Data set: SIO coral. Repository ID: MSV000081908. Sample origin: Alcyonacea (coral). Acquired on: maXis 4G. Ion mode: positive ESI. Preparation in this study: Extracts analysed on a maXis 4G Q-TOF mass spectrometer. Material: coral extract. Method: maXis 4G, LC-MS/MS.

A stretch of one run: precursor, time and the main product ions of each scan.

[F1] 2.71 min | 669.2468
669.2460 : 100; 612.2047 : 34; 611.2048 : 77; 553.1620 : 26; 451.1836 : 17; 422.1776 : 13; 421.1737 : 32; 274.1423 : 15; 218.1166 : 12; 204.0997 : 12

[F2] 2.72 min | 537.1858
537.1857 : 100; 479.1440 : 16; 461.1659 : 10; 409.1460 : 13; 408.1434 : 50; 393.1227 : 11; 376.1186 : 13; 274.1444 : 16; 273.1576 : 12; 204.1001 : 17

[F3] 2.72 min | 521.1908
521.1915 : 100; 519.1854 : 16; 461.1725 : 32; 389.1521 : 15; 378.1564 : 13; 274.1421 : 43; 216.1020 : 20; 205.1042 : 14; 204.1012 : 47; 191.0904 : 12

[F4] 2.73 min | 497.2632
497.2586 : 40; 440.2266 : 28; 439.2223 : 100; 275.1486 : 17; 274.1449 : 34; 234.1093 : 14; 230.1173 : 15; 218.1161 : 28; 204.1011 : 36; 189.0767 : 22

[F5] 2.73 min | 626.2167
626.2165 : 97; 611.2093 : 22; 571.1757 : 59; 569.1775 : 30; 568.1740 : 100; 453.1473 : 24; 421.1743 : 58; 274.1442 : 70; 218.1171 : 36; 204.1007 : 35

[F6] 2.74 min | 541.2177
541.2167 : 100; 539.1990 : 17; 538.1889 : 9; 275.1476 : 11; 274.1433 : 56; 259.1181 : 6; 243.1014 : 8; 216.1006 : 9; 206.1154 : 10; 204.1015 : 26

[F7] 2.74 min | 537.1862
537.1851 : 100; 521.1947 : 15; 461.1711 : 13; 409.1455 : 12; 408.1433 : 38; 274.1419 : 82; 259.1204 : 18; 243.0995 : 12; 216.0989 : 17; 204.1005 : 40

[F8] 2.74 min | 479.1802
479.1796 : 92; 477.1614 : 13; 407.0929 : 11; 353.0889 : 11; 275.1463 : 21; 274.1444 : 100; 260.1239 : 12; 259.1198 : 26; 230.1145 : 11; 204.0995 : 23

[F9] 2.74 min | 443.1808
443.1813 : 100; 441.2256 : 10; 441.1637 : 24; 367.1262 : 18; 352.1103 : 11; 275.1478 : 14; 274.1426 : 75; 206.1151 : 12; 204.1007 : 18; 186.0943 : 11

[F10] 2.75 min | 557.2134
557.2127 : 59; 555.1916 : 20; 542.2191 : 13; 541.2166 : 24; 539.2003 : 14; 275.1462 : 20; 274.1421 : 100; 259.1205 : 21; 206.1170 : 16; 204.1010 : 70

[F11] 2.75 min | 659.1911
659.1883 : 100; 657.2467 : 27; 602.1523 : 56; 601.1476 : 80; 599.2055 : 27; 598.2208 : 23; 570.1107 : 21; 274.1411 : 21; 218.1177 : 51; 204.1029 : 31

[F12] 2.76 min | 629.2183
629.2170 : 100; 627.2153 : 19; 626.2164 : 17; 572.1763 : 28; 571.1740 : 96; 568.1741 : 16; 553.1633 : 19; 274.1423 : 30; 218.1171 : 27; 204.1015 : 17

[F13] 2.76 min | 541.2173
541.2173 : 100; 275.1449 : 10; 274.1427 : 79; 259.1186 : 10; 243.1011 : 6; 206.1150 : 7; 205.1068 : 4; 204.1003 : 24; 192.1020 : 5; 191.0936 : 6

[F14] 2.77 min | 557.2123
557.2125 : 100; 555.1819 : 23; 541.2159 : 9; 275.1458 : 17; 274.1425 : 79; 259.1203 : 11; 243.1005 : 11; 206.1162 : 14; 204.1011 : 44; 191.0890 : 9

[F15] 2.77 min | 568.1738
568.1749 : 100; 565.2209 : 22; 553.1637 : 44; 421.1734 : 42; 390.1328 : 36; 274.1427 : 50; 218.1155 : 62; 205.1018 : 21; 204.1008 : 62; 186.0927 : 33

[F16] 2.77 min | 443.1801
443.1799 : 100; 441.2357 : 35; 441.1647 : 16; 439.2206 : 10; 367.1251 : 28; 275.1464 : 10; 274.1403 : 34; 259.1196 : 20; 216.1016 : 9; 204.1011 : 23

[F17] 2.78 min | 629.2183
629.2184 : 100; 627.2083 : 43; 626.2145 : 32; 572.1778 : 37; 571.1744 : 86; 568.1741 : 29; 421.1740 : 21; 274.1422 : 61; 218.1156 : 35; 204.1006 : 31

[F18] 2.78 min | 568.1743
568.1719 : 100; 553.1606 : 16; 421.1727 : 44; 390.1296 : 13; 274.1438 : 24; 218.1159 : 26; 206.1181 : 14; 205.1040 : 30; 204.1012 : 64; 203.0936 : 14

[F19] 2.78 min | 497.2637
497.2643 : 37; 481.1955 : 10; 440.2242 : 22; 439.2212 : 100; 274.1424 : 11; 232.0959 : 12; 218.1164 : 30; 204.1012 : 9; 203.0934 : 5; 186.0899 : 6

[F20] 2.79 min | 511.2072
511.2056 : 100; 509.1884 : 11; 454.2050 : 6; 453.1993 : 26; 413.1405 : 9; 412.1376 : 22; 274.1427 : 16; 259.1191 : 6; 218.1172 : 7; 204.1004 : 13

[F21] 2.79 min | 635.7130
635.7144 : 100; 607.6947 : 25; 607.1921 : 39; 606.6913 : 72; 582.1884 : 36; 578.6696 : 21; 578.1740 : 25; 577.6725 : 28; 573.1511 : 21; 218.1161 : 44

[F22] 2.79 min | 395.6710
395.6696 : 100; 368.1528 : 13; 367.6543 : 28; 367.1547 : 19; 282.1162 : 12; 276.1515 : 12; 274.1468 : 21; 162.1000 : 11; 161.0989 : 12; 133.1015 : 15

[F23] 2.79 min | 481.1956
481.1919 : 27; 479.1795 : 100; 478.1683 : 14; 323.1154 : 12; 274.1427 : 57; 259.1193 : 23; 218.1125 : 15; 206.1137 : 13; 204.1024 : 28; 172.0759 : 14

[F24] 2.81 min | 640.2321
640.2319 : 84; 585.1905 : 14; 584.1920 : 13; 583.1929 : 39; 582.1893 : 100; 422.1805 : 16; 421.1723 : 19; 420.1638 : 13; 218.1161 : 16; 204.1003 : 13

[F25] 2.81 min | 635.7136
635.7119 : 100; 607.1934 : 65; 606.6906 : 82; 582.1888 : 99; 578.1680 : 49; 577.6707 : 47; 421.1748 : 41; 274.1424 : 35; 218.1173 : 76; 204.1013 : 37

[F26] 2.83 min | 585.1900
585.1913 : 100; 583.2096 : 62; 568.1718 : 28; 525.1697 : 44; 468.1061 : 18; 274.1404 : 54; 218.1146 : 45; 206.1178 : 24; 205.1094 : 22; 204.0990 : 70

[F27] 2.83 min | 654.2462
654.2467 : 80; 599.2047 : 41; 598.2014 : 23; 597.2015 : 48; 596.2050 : 100; 436.1232 : 17; 422.1812 : 58; 421.1712 : 23; 274.1432 : 28; 218.1171 : 29

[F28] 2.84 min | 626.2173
626.2159 : 100; 611.2081 : 15; 569.1759 : 25; 568.1740 : 88; 453.1460 : 16; 422.1783 : 10; 421.1750 : 33; 274.1425 : 13; 218.1165 : 11; 204.1010 : 11

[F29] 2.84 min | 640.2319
640.2307 : 94; 585.1876 : 15; 584.1899 : 10; 583.1923 : 38; 582.1898 : 100; 422.1816 : 25; 421.1756 : 30; 420.1639 : 12; 218.1160 : 14; 204.1006 : 12

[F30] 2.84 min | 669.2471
669.2463 : 100; 613.2074 : 10; 612.2079 : 33; 611.2049 : 93; 465.1463 : 10; 453.1473 : 11; 422.1790 : 10; 421.1732 : 23; 420.1660 : 10; 218.1168 : 17

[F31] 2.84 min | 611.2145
611.2203 : 67; 583.2031 : 12; 582.6983 : 16; 555.1808 : 11; 554.1826 : 12; 275.1453 : 17; 274.1430 : 100; 273.1584 : 30; 218.1162 : 17; 204.1004 : 24

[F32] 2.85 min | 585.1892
585.1871 : 92; 583.2112 : 36; 526.1779 : 25; 525.1696 : 24; 494.1278 : 22; 274.1430 : 48; 218.1158 : 42; 206.1126 : 25; 204.1000 : 100; 189.0780 : 29

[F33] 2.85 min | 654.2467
654.2462 : 70; 599.2025 : 35; 597.2025 : 40; 596.2033 : 100; 435.1902 : 16; 422.1812 : 38; 421.1736 : 19; 274.1414 : 27; 218.1171 : 18; 204.1018 : 24

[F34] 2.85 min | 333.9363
333.9365 : 100; 331.9393 : 34; 320.9087 : 9; 318.9125 : 34; 317.9055 : 11; 316.9149 : 11; 292.8920 : 10; 290.8925 : 13; 253.0200 : 9; 237.9952 : 13

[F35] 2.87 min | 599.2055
599.2056 : 100; 597.2443 : 21; 585.1892 : 33; 539.1993 : 22; 404.1474 : 17; 274.1402 : 34; 218.1162 : 40; 206.1159 : 15; 204.1012 : 29; 189.0768 : 22

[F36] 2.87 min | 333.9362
333.9357 : 100; 331.9385 : 64; 320.9119 : 20; 318.9133 : 36; 317.9055 : 28; 316.9133 : 14; 290.8916 : 16; 239.9956 : 13; 237.9960 : 19; 174.1018 : 16

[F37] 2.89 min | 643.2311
643.2307 : 100; 587.1893 : 10; 586.1907 : 34; 585.1899 : 96; 554.1479 : 10; 528.1317 : 15; 404.1472 : 7; 274.1420 : 12; 218.1168 : 14; 204.1026 : 10

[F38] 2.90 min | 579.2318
579.2314 : 100; 577.2206 : 11; 523.2022 : 17; 521.1927 : 17; 451.1888 : 12; 433.1736 : 20; 299.1025 : 15; 283.1077 : 16; 274.1440 : 30; 204.1011 : 76

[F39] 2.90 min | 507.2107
507.2117 : 64; 505.1957 : 9; 449.1737 : 8; 445.1754 : 7; 275.1467 : 17; 274.1428 : 100; 259.1200 : 10; 232.1308 : 7; 204.1012 : 17; 201.0918 : 6

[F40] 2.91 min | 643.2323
643.2319 : 87; 587.1912 : 10; 586.1926 : 28; 585.1893 : 100; 554.1459 : 14; 528.1331 : 20; 404.1483 : 9; 274.1426 : 12; 218.1164 : 22; 204.1016 : 8

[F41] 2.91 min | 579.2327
579.2312 : 100; 523.2052 : 19; 521.1936 : 16; 433.1732 : 12; 300.1099 : 10; 299.1013 : 11; 274.1414 : 26; 205.1022 : 8; 204.1011 : 76; 189.0770 : 12

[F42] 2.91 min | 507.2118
507.2107 : 52; 505.1920 : 9; 275.1469 : 18; 274.1422 : 100; 259.1186 : 22; 216.0663 : 5; 211.0733 : 5; 204.1002 : 9; 202.0861 : 6; 176.0701 : 5

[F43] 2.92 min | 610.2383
610.2384 : 63; 593.2111 : 15; 582.6976 : 11; 274.1456 : 36; 273.1588 : 100; 258.1369 : 15; 256.1318 : 9; 242.1164 : 10; 218.1181 : 13; 204.1006 : 46

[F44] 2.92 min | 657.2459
657.2461 : 74; 655.2228 : 13; 654.2065 : 12; 600.2092 : 39; 599.2030 : 100; 542.1473 : 15; 421.1761 : 11; 274.1411 : 40; 218.1175 : 25; 204.1013 : 24

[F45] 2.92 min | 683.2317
683.2339 : 76; 647.2068 : 24; 626.2084 : 24; 624.2003 : 73; 435.1889 : 22; 422.1862 : 30; 275.1438 : 19; 274.1429 : 100; 218.1163 : 32; 204.1008 : 62

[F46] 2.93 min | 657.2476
657.2458 : 79; 601.2064 : 13; 600.2113 : 41; 599.2039 : 100; 542.1473 : 17; 494.1250 : 12; 404.1465 : 12; 274.1417 : 28; 218.1154 : 27; 204.0995 : 16

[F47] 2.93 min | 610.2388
610.2364 : 77; 593.2126 : 11; 582.6997 : 17; 579.1956 : 9; 274.1498 : 11; 273.1587 : 100; 258.1347 : 13; 257.1378 : 8; 256.1300 : 14; 204.0997 : 13

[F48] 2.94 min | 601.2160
601.2165 : 100; 599.2026 : 21; 598.2494 : 11; 573.6938 : 11; 456.1521 : 10; 455.1558 : 21; 274.1411 : 39; 218.1174 : 12; 204.1019 : 17; 169.0462 : 11

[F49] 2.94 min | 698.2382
698.2371 : 85; 641.1953 : 43; 640.1953 : 100; 436.1211 : 35; 422.1800 : 24; 420.1657 : 23; 390.1318 : 25; 274.1440 : 29; 218.1159 : 24; 204.1005 : 53

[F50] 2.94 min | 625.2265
625.2286 : 47; 596.2054 : 37; 569.1633 : 26; 478.2078 : 28; 477.2009 : 33; 466.1544 : 30; 421.1732 : 32; 274.1438 : 100; 273.1575 : 55; 204.1007 : 90

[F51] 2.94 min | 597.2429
597.2460 : 43; 595.2214 : 32; 577.2174 : 31; 539.2008 : 26; 537.2152 : 27; 275.1472 : 38; 274.1432 : 100; 205.1033 : 24; 204.1010 : 92; 186.0917 : 39

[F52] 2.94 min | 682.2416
682.2424 : 100; 627.2097 : 27; 625.2016 : 24; 624.1976 : 94; 422.1832 : 38; 421.1716 : 41; 420.1639 : 29; 274.1424 : 80; 218.1172 : 39; 204.1000 : 45

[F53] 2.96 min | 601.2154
601.2169 : 100; 599.2059 : 22; 598.2488 : 20; 455.1577 : 55; 359.1285 : 19; 274.1430 : 39; 220.0970 : 34; 218.1179 : 20; 205.1065 : 20; 204.1011 : 56

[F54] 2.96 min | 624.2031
624.2007 : 100; 622.0264 : 23; 597.1976 : 15; 477.1998 : 29; 423.1832 : 17; 421.1751 : 25; 275.1443 : 23; 274.1436 : 78; 273.1595 : 42; 204.1024 : 50

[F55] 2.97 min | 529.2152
529.2147 : 100; 526.2551 : 9; 469.1908 : 18; 451.1926 : 9; 274.1428 : 32; 243.1037 : 9; 205.1035 : 10; 204.0999 : 30; 191.0910 : 12; 189.0764 : 11

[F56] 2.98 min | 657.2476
657.2466 : 85; 601.2049 : 15; 600.2089 : 34; 599.2049 : 100; 568.1623 : 11; 542.1483 : 14; 525.1686 : 7; 404.1472 : 7; 274.1428 : 9; 218.1160 : 19

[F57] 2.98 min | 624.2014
624.2006 : 100; 566.1548 : 13; 564.1699 : 14; 478.2051 : 12; 477.2002 : 47; 419.1585 : 12; 274.1429 : 62; 273.1575 : 25; 232.1333 : 15; 204.1004 : 46

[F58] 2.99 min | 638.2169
638.2198 : 100; 635.2047 : 17; 477.2056 : 24; 420.1612 : 17; 419.1583 : 25; 390.1317 : 17; 275.1445 : 29; 274.1441 : 68; 218.1172 : 18; 204.1009 : 37

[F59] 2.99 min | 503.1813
503.1801 : 100; 445.1715 : 17; 444.1623 : 12; 429.1411 : 20; 401.1259 : 11; 385.1262 : 12; 369.1020 : 13; 274.1430 : 21; 204.1001 : 18; 189.0809 : 12

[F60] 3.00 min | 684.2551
684.2579 : 42; 682.2424 : 16; 627.2173 : 18; 626.2158 : 38; 423.1843 : 13; 422.1813 : 21; 421.1749 : 15; 275.1474 : 15; 274.1425 : 100; 204.1004 : 13

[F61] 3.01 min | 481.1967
481.1971 : 100; 478.2011 : 16; 423.1548 : 14; 382.1302 : 21; 275.1453 : 23; 274.1426 : 79; 259.1167 : 17; 216.1071 : 12; 202.0882 : 12; 177.0730 : 13

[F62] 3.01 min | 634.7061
634.7027 : 47; 605.6808 : 32; 573.1493 : 12; 477.2004 : 18; 419.1601 : 11; 275.1488 : 12; 274.1431 : 100; 220.0958 : 14; 218.1179 : 16; 204.0995 : 20

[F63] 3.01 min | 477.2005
477.2021 : 63; 423.1444 : 8; 275.1442 : 14; 274.1428 : 100; 260.1207 : 7; 259.1192 : 24; 216.1022 : 6; 204.0649 : 8; 191.0914 : 9; 176.0706 : 6

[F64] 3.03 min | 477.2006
477.1985 : 49; 275.1464 : 24; 274.1431 : 100; 259.1194 : 26; 256.1294 : 6; 204.1037 : 6; 202.0856 : 7; 192.1004 : 5; 191.0916 : 8; 176.0686 : 8

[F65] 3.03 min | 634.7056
634.7066 : 90; 606.1824 : 29; 605.6850 : 33; 578.1931 : 18; 477.2044 : 23; 275.1437 : 40; 274.1427 : 100; 218.1158 : 32; 206.1143 : 17; 204.0986 : 34

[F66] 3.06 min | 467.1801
467.1782 : 100; 427.4957 : 12; 364.1500 : 16; 286.0920 : 14; 274.1400 : 12; 271.0833 : 13; 205.1049 : 18; 205.0705 : 12; 204.1001 : 91; 189.0752 : 30

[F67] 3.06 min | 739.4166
699.8690 : 4; 683.2828 : 5; 421.1666 : 6; 383.2056 : 6; 382.2077 : 36; 381.2023 : 100; 307.1278 : 6; 273.1642 : 5; 259.1183 : 5; 204.0993 : 14

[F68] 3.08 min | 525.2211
525.2185 : 100; 523.2053 : 13; 507.2188 : 12; 467.1782 : 44; 390.1249 : 13; 274.1414 : 21; 260.1273 : 13; 218.0806 : 16; 204.1007 : 27; 151.0765 : 40

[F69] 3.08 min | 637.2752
637.2745 : 100; 635.2577 : 48; 491.2136 : 15; 433.1759 : 19; 275.1450 : 27; 274.1426 : 95; 232.1290 : 16; 218.1159 : 29; 206.1141 : 19; 204.1016 : 41

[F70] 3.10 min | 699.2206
699.2237 : 7; 697.2674 : 5; 697.2261 : 7; 696.2178 : 6; 638.2159 : 6; 275.1455 : 13; 274.1429 : 100; 259.1182 : 6; 204.1024 : 16; 189.0803 : 5

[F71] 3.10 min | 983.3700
578.1766 : 9; 552.2241 : 8; 505.1800 : 17; 504.1809 : 45; 503.1782 : 100; 274.1435 : 18; 232.1283 : 10; 226.0790 : 9; 211.0558 : 9; 204.1012 : 10

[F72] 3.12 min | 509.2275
509.2264 : 100; 507.2136 : 28; 478.2085 : 14; 464.1883 : 15; 463.1871 : 25; 274.1415 : 41; 232.1313 : 28; 206.1153 : 14; 204.1003 : 25; 191.0939 : 13

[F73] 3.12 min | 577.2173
577.2193 : 56; 569.1808 : 12; 545.6592 : 9; 363.1060 : 9; 275.1464 : 19; 274.1426 : 100; 273.1565 : 9; 259.1189 : 36; 205.1032 : 9; 204.1024 : 35

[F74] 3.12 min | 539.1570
539.1573 : 100; 485.1673 : 17; 482.1340 : 14; 481.1350 : 22; 480.1388 : 30; 479.1375 : 94; 464.1057 : 18; 274.1432 : 22; 206.1170 : 17; 204.1009 : 39

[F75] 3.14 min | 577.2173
577.2150 : 48; 374.1041 : 6; 275.1451 : 25; 274.1420 : 100; 274.1035 : 6; 259.1203 : 21; 216.0968 : 7; 206.1191 : 6; 204.1015 : 18; 192.1056 : 7

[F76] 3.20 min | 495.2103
495.2099 : 100; 493.1939 : 33; 477.2011 : 14; 382.1281 : 31; 367.1028 : 20; 274.1421 : 67; 259.1161 : 34; 256.1333 : 14; 224.1075 : 19; 204.1020 : 23

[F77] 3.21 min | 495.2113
495.2096 : 100; 493.1967 : 31; 382.1278 : 23; 367.1039 : 18; 352.0805 : 18; 274.1432 : 49; 259.1203 : 20; 241.1095 : 18; 224.1051 : 32; 204.1000 : 20

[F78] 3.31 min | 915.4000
654.7134 : 7; 574.1990 : 7; 517.1833 : 14; 516.1804 : 35; 515.1778 : 100; 436.1904 : 8; 423.2038 : 8; 296.1261 : 8; 274.1381 : 7; 259.1265 : 7

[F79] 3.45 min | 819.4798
817.4092 : 11; 422.2361 : 43; 421.2346 : 100; 403.2205 : 26; 338.1810 : 9; 295.1658 : 17; 294.1518 : 9; 274.1448 : 9; 230.1230 : 13; 151.0796 : 9

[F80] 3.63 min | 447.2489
447.2500 : 100; 445.3422 : 8; 429.2347 : 36; 373.1780 : 11; 312.1721 : 10; 295.1620 : 10; 274.1299 : 11; 158.0327 : 9; 123.1202 : 8; 91.0563 : 8

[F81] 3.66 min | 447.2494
447.2502 : 100; 445.3255 : 8; 445.2370 : 6; 429.2375 : 25; 373.1732 : 18; 301.1214 : 8; 223.1373 : 7; 204.1035 : 8; 167.1053 : 6; 164.0344 : 8

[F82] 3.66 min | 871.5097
487.1984 : 5; 449.2554 : 8; 448.2520 : 27; 447.2483 : 100; 431.2352 : 4; 430.2327 : 5; 429.2423 : 6; 373.1750 : 10; 312.1659 : 4; 158.0338 : 5

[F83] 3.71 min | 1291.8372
660.4197 : 6; 659.4167 : 17; 658.4188 : 43; 657.4128 : 100; 655.3964 : 11; 574.7525 : 8; 382.2077 : 20; 365.2129 : 11; 364.1974 : 6; 274.1386 : 10

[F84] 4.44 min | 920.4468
916.4590 : 40; 789.9901 : 90; 678.9777 : 42; 677.9742 : 100; 466.1562 : 35; 449.1627 : 39; 422.1782 : 37; 421.1859 : 41; 321.1343 : 38; 217.1000 : 37

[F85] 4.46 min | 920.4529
916.4849 : 57; 862.4048 : 27; 791.0136 : 48; 789.9868 : 100; 705.8035 : 41; 677.9790 : 64; 677.8600 : 42; 677.5956 : 39; 435.1931 : 52; 424.1836 : 40

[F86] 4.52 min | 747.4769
747.4740 : 100; 498.3095 : 4; 457.3260 : 8; 456.3207 : 19; 274.1435 : 6; 207.1321 : 6; 204.0968 : 10; 195.0969 : 5

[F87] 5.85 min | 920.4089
920.4115 : 36; 862.4017 : 33; 789.9882 : 100; 708.3663 : 37; 677.9814 : 46; 459.1922 : 52; 440.2235 : 33; 435.1864 : 46; 420.1653 : 39; 220.1296 : 36

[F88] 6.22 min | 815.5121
815.5138 : 100; 812.5599 : 10; 811.5760 : 10; 789.3459 : 9; 491.2631 : 9; 430.0898 : 8; 307.2274 : 8; 274.1442 : 10; 178.1178 : 12; 173.0986 : 8

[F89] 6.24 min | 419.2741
419.2756 : 100; 398.3117 : 7; 327.2003 : 8; 293.1207 : 10; 288.9546 : 8; 287.1501 : 6; 278.0888 : 9; 166.0579 : 9; 144.0342 : 5

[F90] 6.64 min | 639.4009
639.3991 : 77; 622.3912 : 6; 621.4148 : 5; 453.7832 : 5; 349.2495 : 5; 274.1485 : 25; 273.1443 : 100; 178.0913 : 6; 108.9974 : 6; 107.0518 : 5

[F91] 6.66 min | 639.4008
639.3999 : 79; 623.4078 : 7; 619.3794 : 7; 602.6601 : 8; 459.2934 : 12; 408.1817 : 7; 328.1815 : 8; 274.1468 : 8; 273.1461 : 100; 171.0974 : 7

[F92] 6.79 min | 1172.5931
1155.5818 : 19; 1154.5896 : 27; 1153.5828 : 26; 573.1750 : 17; 572.1733 : 30; 572.0727 : 11; 571.1769 : 100; 554.1691 : 9; 553.1636 : 24; 218.1133 : 14

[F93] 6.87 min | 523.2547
523.2537 : 100; 417.1546 : 1; 322.1718 : 2; 321.1702 : 3; 297.0818 : 2; 244.9374 : 1; 233.1233 : 2; 147.0489 : 1; 145.0646 : 1; 103.0146 : 1

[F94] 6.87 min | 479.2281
479.2282 : 100; 477.2887 : 3; 447.1517 : 4; 293.0692 : 4; 277.1489 : 3; 201.1090 : 4; 145.0671 : 4; 125.0948 : 5; 93.0703 : 5

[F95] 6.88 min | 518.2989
322.1735 : 39; 321.1715 : 100; 277.1438 : 16; 239.0934 : 31; 233.1198 : 36; 191.0719 : 14; 189.0930 : 13; 165.0578 : 15; 147.0474 : 43; 145.0675 : 49

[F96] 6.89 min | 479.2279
479.2281 : 100; 279.1495 : 3; 278.1510 : 2; 277.1452 : 2; 232.1313 : 2; 190.0964 : 2; 145.0669 : 3; 144.0877 : 2; 119.0859 : 2; 109.1014 : 2

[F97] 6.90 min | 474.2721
279.1497 : 6; 278.1488 : 15; 277.1457 : 100; 190.0952 : 5; 189.0940 : 37; 148.0506 : 13; 147.0442 : 19; 145.0684 : 10; 133.0877 : 7; 103.0202 : 6

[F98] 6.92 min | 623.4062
623.4053 : 100; 605.3972 : 11; 475.9892 : 4; 445.3742 : 4; 312.1767 : 4; 296.1648 : 5; 295.1684 : 12; 283.1645 : 4; 257.1108 : 5; 231.0978 : 4

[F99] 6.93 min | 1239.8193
639.4036 : 7; 626.4210 : 5; 625.4142 : 13; 624.4114 : 42; 623.4058 : 100; 606.3991 : 4; 605.3878 : 3; 321.1628 : 4

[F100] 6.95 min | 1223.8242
625.4125 : 24; 624.4101 : 45; 623.4050 : 100; 273.1570 : 4; 257.1284 : 4

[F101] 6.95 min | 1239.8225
640.4089 : 6; 639.3991 : 16; 625.4142 : 19; 624.4081 : 53; 624.2912 : 4; 623.4045 : 100; 623.3077 : 4; 621.3316 : 5; 312.1761 : 5; 295.1696 : 4

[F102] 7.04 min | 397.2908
397.2904 : 100; 394.7074 : 9; 367.1622 : 8; 261.1140 : 5

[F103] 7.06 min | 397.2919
397.2903 : 100; 347.2685 : 3; 273.1352 : 3; 149.0114 : 3

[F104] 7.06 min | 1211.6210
1211.6245 : 23; 1155.5842 : 10; 1154.5793 : 17; 1153.5774 : 24; 573.1775 : 20; 572.1761 : 48; 571.1730 : 100; 554.1636 : 16; 553.1570 : 14; 274.1454 : 10

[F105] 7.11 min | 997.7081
625.4125 : 10; 624.4080 : 35; 623.4059 : 100; 606.4037 : 3; 605.3900 : 7; 397.2917 : 4; 295.1671 : 3

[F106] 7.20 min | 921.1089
657.3703 : 18; 639.3655 : 15; 637.3546 : 16; 624.4077 : 29; 623.4039 : 100; 622.3881 : 21; 621.3602 : 27; 583.4167 : 29; 565.4081 : 17; 427.3024 : 17

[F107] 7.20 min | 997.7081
625.4169 : 13; 624.4111 : 62; 623.4064 : 100; 622.3879 : 5; 621.3882 : 6; 605.3893 : 7; 531.3482 : 5; 397.2915 : 11; 295.1717 : 6; 173.1326 : 5

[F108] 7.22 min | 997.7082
625.4102 : 14; 624.6361 : 5; 624.4090 : 42; 623.5801 : 4; 623.4056 : 100; 623.2908 : 5; 605.3943 : 6; 397.2906 : 8; 295.1644 : 7; 131.0849 : 5

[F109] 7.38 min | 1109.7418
625.4124 : 5; 624.4182 : 17; 623.4060 : 40; 511.3274 : 10; 510.3242 : 41; 509.3217 : 100; 508.3358 : 6; 360.1938 : 5; 197.1312 : 4; 119.0903 : 5

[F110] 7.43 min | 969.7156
625.4151 : 19; 624.4087 : 40; 623.4053 : 100; 605.3955 : 6; 370.2985 : 21; 369.2964 : 82; 369.2559 : 15; 339.3945 : 6; 339.1877 : 5; 295.1751 : 6

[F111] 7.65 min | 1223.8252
893.3402 : 7; 626.4020 : 5; 625.4135 : 9; 625.2708 : 10; 624.4084 : 20; 623.4042 : 100; 622.3951 : 10; 621.3870 : 22; 467.2955 : 5; 167.0914 : 8

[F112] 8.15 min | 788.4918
788.4848 : 11; 786.4806 : 62; 785.4789 : 100; 784.4682 : 23; 535.2753 : 6; 519.2966 : 12; 508.2540 : 12; 507.2539 : 26; 492.2642 : 7; 305.2039 : 5

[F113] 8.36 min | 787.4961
787.4960 : 100; 785.4785 : 28; 784.4665 : 17; 783.4627 : 13; 535.2816 : 11; 519.2841 : 10; 505.2438 : 11; 494.2811 : 11; 493.2737 : 23; 491.2578 : 10

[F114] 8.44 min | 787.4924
787.4939 : 100; 785.4763 : 40; 784.4636 : 15; 783.4694 : 19; 519.2906 : 16; 510.2812 : 8; 509.2679 : 9; 493.2709 : 18; 491.2555 : 15; 307.2247 : 8

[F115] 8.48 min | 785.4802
785.4801 : 100; 783.4644 : 11; 586.4557 : 6; 535.2805 : 15; 519.2916 : 4; 505.2365 : 5; 493.2624 : 8; 492.2638 : 9; 491.2620 : 27; 307.2238 : 6

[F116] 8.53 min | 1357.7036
1357.7070 : 84; 1302.6592 : 21; 1301.6699 : 40; 1301.5002 : 5; 1300.8245 : 5; 1300.6604 : 73; 1299.6624 : 100; 219.1207 : 6; 218.1139 : 10; 204.1005 : 5

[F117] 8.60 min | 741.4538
741.4524 : 100; 676.7764 : 6; 584.2155 : 6; 583.4050 : 9; 452.1466 : 8; 436.2235 : 6; 417.2175 : 15; 307.2307 : 8; 263.1212 : 6; 159.1171 : 7

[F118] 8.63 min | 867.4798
851.4730 : 20; 850.4745 : 68; 849.4708 : 100; 573.1767 : 12; 572.1741 : 19; 571.1750 : 49; 540.1295 : 15; 522.1177 : 10; 514.1110 : 11; 218.1155 : 18
